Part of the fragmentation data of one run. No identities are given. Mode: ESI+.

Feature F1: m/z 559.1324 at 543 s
559.131 [1000]
559.424 [154]

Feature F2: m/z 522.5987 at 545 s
123.042 [50]
137.059 [45]
184.073 [234]
520.352 [48]
522.599 [1000]

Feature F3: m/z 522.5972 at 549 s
86.098 [51]
125.002 [47]
184.074 [242]
184.889 [49]
522.597 [1000]

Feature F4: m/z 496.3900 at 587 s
71.049 [22]
95.087 [40]
109.103 [22]
184.890 [42]
244.145 [431]
245.148 [74]
259.160 [22]
282.162 [23]
436.369 [29]
438.348 [30]
464.366 [1000]
465.370 [341]
466.375 [41]
493.312 [27]
494.568 [120]
496.390 [345]

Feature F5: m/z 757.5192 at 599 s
125.001 [33]
138.061 [25]
184.074 [1000]
185.078 [74]
186.076 [27]
284.823 [22]
587.554 [28]
740.565 [32]
755.481 [25]
757.514 [282]

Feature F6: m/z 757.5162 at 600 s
184.073 [1000]
185.078 [52]
740.555 [34]
757.516 [331]

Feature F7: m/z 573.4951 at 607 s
184.880 [51]
197.077 [52]
231.064 [59]
237.112 [55]
346.792 [72]
571.432 [73]
571.479 [103]
573.498 [1000]

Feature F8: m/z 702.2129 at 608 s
123.040 [100]
167.056 [103]
181.085 [106]
184.074 [302]
197.078 [96]
223.063 [544]
225.042 [221]
267.002 [109]
281.050 [227]
282.052 [107]
284.816 [134]
285.010 [253]
298.084 [128]
299.062 [544]
300.062 [118]
339.287 [99]
341.016 [334]
355.070 [1000]
356.072 [195]
357.067 [158]
359.027 [241]
360.032 [230]
361.029 [115]
371.099 [333]
373.098 [102]
429.090 [347]
430.090 [181]
699.526 [104]

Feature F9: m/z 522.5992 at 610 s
121.100 [22]
179.103 [23]
184.072 [54]
190.902 [24]
244.147 [95]
251.124 [23]
270.313 [30]
295.153 [19]
490.378 [125]
491.382 [55]
522.598 [1000]

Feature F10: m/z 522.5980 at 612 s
123.041 [44]
132.987 [19]
184.075 [150]
190.901 [52]
244.146 [81]
277.183 [25]
293.138 [19]
383.207 [20]
453.222 [20]
490.378 [107]
491.379 [72]
520.334 [19]
522.596 [1000]

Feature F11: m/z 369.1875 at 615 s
179.068 [429]
184.890 [1000]
193.084 [363]
209.077 [694]
237.112 [690]
284.294 [686]
285.296 [442]
324.330 [394]

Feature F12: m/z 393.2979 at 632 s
107.967 [305]
134.097 [734]
149.025 [305]
184.889 [411]
237.110 [338]
322.256 [426]
333.167 [349]
335.148 [280]
391.198 [491]
391.247 [560]
393.294 [1000]

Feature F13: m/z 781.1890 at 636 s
107.967 [25]
123.042 [17]
179.068 [22]
184.074 [146]
184.888 [16]
223.060 [19]
281.050 [27]
284.817 [21]
295.155 [17]
299.072 [26]
300.067 [29]
349.202 [17]
355.071 [56]
356.074 [67]
357.069 [46]
358.070 [19]
360.032 [17]
373.100 [20]
429.094 [23]
431.089 [38]
781.186 [1000]

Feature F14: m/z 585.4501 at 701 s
123.041 [84]
124.040 [47]
132.986 [72]
179.106 [45]
181.081 [47]
193.083 [43]
209.076 [64]
217.108 [49]
221.116 [63]
226.951 [59]
253.109 [55]
303.311 [45]
311.144 [82]
323.150 [48]
325.167 [51]
417.193 [48]
583.233 [54]
583.277 [55]
583.495 [75]
585.449 [1000]

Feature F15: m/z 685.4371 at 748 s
90.976 [46]
132.985 [51]
181.083 [85]
195.105 [60]
197.080 [72]
209.078 [57]
223.094 [49]
239.088 [36]
309.131 [45]
315.193 [38]
367.192 [35]
481.237 [36]
683.442 [46]
683.626 [39]
685.437 [1000]

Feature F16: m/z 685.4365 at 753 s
123.043 [46]
132.987 [51]
137.056 [86]
179.105 [48]
193.084 [46]
205.049 [36]
209.076 [96]
237.110 [47]
251.128 [54]
295.153 [40]
313.159 [35]
329.159 [67]
379.168 [35]
381.195 [39]
683.315 [56]
683.439 [118]
683.607 [45]
685.434 [1000]

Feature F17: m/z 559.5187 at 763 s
123.042 [68]
132.988 [91]
175.035 [54]
177.090 [50]
181.084 [78]
195.099 [56]
197.085 [67]
209.078 [48]
217.106 [51]
223.093 [52]
237.111 [78]
255.121 [104]
296.159 [56]
309.132 [62]
353.188 [63]
501.367 [60]
557.392 [87]
557.492 [111]
559.519 [1000]

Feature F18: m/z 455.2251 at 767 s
64.979 [257]
123.041 [933]
137.060 [292]
177.090 [295]
179.072 [270]
181.084 [1000]
183.065 [368]
193.085 [286]
195.102 [448]
207.100 [305]
209.080 [600]
237.111 [470]
237.144 [254]
239.093 [273]
251.122 [340]
269.133 [305]
295.150 [276]
381.194 [241]
385.188 [257]
452.234 [286]
453.233 [267]
453.278 [355]

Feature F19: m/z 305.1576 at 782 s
91.053 [27]
167.995 [44]
303.142 [148]
305.157 [1000]

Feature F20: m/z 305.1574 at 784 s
91.053 [30]
167.993 [26]
303.143 [107]
305.157 [1000]

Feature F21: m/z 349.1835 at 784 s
123.038 [38]
251.123 [34]
291.120 [49]
291.157 [32]
293.132 [71]
347.172 [164]
347.216 [38]
349.183 [1000]

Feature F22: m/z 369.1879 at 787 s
156.138 [345]
184.890 [1000]

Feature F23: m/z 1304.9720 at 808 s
622.030 [61]
683.948 [250]
684.949 [82]
685.946 [97]
701.963 [1000]
702.964 [142]
703.957 [416]
704.961 [59]
711.961 [174]
712.951 [30]
713.952 [99]
1304.979 [240]

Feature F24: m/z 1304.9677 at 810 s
622.036 [79]
683.954 [162]
685.946 [118]
701.961 [1000]
702.965 [154]
703.961 [415]
711.954 [132]
713.948 [95]

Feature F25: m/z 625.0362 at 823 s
455.988 [21]
475.994 [23]
477.990 [42]
540.006 [112]
558.017 [38]
622.029 [1000]
623.032 [170]

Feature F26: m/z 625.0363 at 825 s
393.970 [23]
475.994 [25]
477.990 [42]
540.006 [111]
558.016 [32]
622.029 [1000]
623.031 [176]

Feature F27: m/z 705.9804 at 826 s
602.020 [150]
622.034 [109]
644.009 [1000]
645.012 [124]
646.020 [50]
685.964 [55]
705.982 [296]

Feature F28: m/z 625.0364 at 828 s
393.971 [22]
455.988 [21]
475.995 [23]
477.989 [43]
540.007 [106]
558.017 [33]
622.029 [1000]
623.031 [171]

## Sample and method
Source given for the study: food metagenome
MS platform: maXis
Method: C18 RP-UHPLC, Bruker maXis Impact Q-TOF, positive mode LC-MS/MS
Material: food and beverage
Extract: ethanol
Title: Global Foodomics dataset 3500
